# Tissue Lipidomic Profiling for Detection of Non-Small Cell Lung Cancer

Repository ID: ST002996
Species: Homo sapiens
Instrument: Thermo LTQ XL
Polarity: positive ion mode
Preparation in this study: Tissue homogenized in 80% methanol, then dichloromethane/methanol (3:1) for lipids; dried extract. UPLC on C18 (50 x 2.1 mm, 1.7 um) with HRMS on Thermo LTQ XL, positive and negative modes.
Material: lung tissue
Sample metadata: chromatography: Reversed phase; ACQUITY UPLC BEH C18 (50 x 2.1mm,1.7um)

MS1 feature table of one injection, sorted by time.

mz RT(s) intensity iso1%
226.1200 307 1.7e6 -
496.4716 307 1.7e6 -
753.5884 307 1.6e6 -
478.4612 307 1.5e6 -
204.1229 307 1.2e6 -
195.3863 307 1.1e6 -
756.4809 308 2.9e6 -
172.6378 308 1.1e6 -
843.5926 309 4.4e6 -
711.5409 309 3.8e6 -
172.3869 309 2.1e6 -
780.4779 310 3.5e6 -
383.3303 310 2.9e6 -
750.5714 310 2.6e6 -
689.0667 310 1.2e6 -
712.5263 312 3.9e6 52
722.5874 312 3.8e6 -
752.5554 312 1.6e6 -
173.1279 312 1.2e6 -
710.5476 312 9.1e5 -
885.5481 314 4.0e6 45
600.4630 314 3.8e6 41
734.4962 314 3.2e6 -
738.5408 314 1.9e6 54
494.5657 314 9.7e5 -
617.5145 314 5.9e5 -
688.4902 316 6.1e6 -
167.0126 316 8.8e5 -
285.2978 316 8.5e5 -
146.1650 318 3.0e6 -
756.6099 318 2.4e6 -
840.6199 318 2.1e6 45
664.5265 318 1.6e6 63
781.9714 318 1.1e6 -
312.1915 318 1.1e6 -
103.1121 319 3.7e6 -
195.6393 319 1.8e6 -
226.1798 319 1.0e6 -
195.8903 319 8.6e5 -
125.0710 319 6.1e5 -
102.0917 320 3.5e6 -
130.1590 320 1.5e6 -
132.1018 320 8.2e5 -
194.1176 320 6.5e5 -
269.2109 320 6.2e5 -
735.4995 321 1.4e6 -
883.6039 321 1.4e6 -
254.2337 321 1.0e6 -
719.6266 321 8.8e5 -
136.0868 321 8.0e5 -
504.4770 321 7.4e5 -
721.5022 321 7.3e5 -
754.5925 321 7.0e5 -
643.5289 321 5.7e5 -
114.0664 321 4.8e5 -
824.5791 322 3.9e6 -
771.5617 322 3.3e6 -
102.1281 322 2.7e6 -
186.0436 322 7.3e5 -
522.4883 322 7.3e5 -
358.3677 322 7.1e5 -
722.5503 322 6.9e5 -
275.2578 323 1.3e6 -
820.5245 323 1.2e6 -
275.2771 323 9.9e5 -
429.4047 323 8.7e5 -
694.5586 323 6.4e5 -
713.5308 323 6.1e5 -
179.6317 323 5.4e5 -
816.5878 325 2.7e6 -
817.5908 325 2.3e6 -
124.0870 325 2.0e6 -
882.6002 325 1.5e6 -
144.9820 325 1.3e6 -
857.5138 325 1.3e6 -
816.6343 325 1.2e6 -
284.2869 325 6.4e5 -
452.3213 327 4.9e6 34
814.5591 327 2.7e6 54
789.5476 327 1.6e6 -
877.6056 327 1.6e6 -
790.5343 327 1.4e6 -
415.2112 327 1.0e6 -
149.0232 327 1.0e6 -
116.0708 327 8.8e5 -
651.5359 327 8.8e5 -
261.2422 327 8.1e5 -
123.0554 327 7.6e5 -
551.4943 327 5.6e5 -
229.2275 327 4.8e5 -
740.5578 329 4.8e6 -
771.5161 329 1.3e6 -
116.1435 329 9.9e5 -
709.6445 329 8.5e5 -
552.4981 329 8.4e5 -
134.0712 329 6.6e5 -
352.3206 329 6.5e5 -
442.4000 331 2.8e6 -
1190.7847 331 1.1e6 79
664.4571 331 9.5e5 -
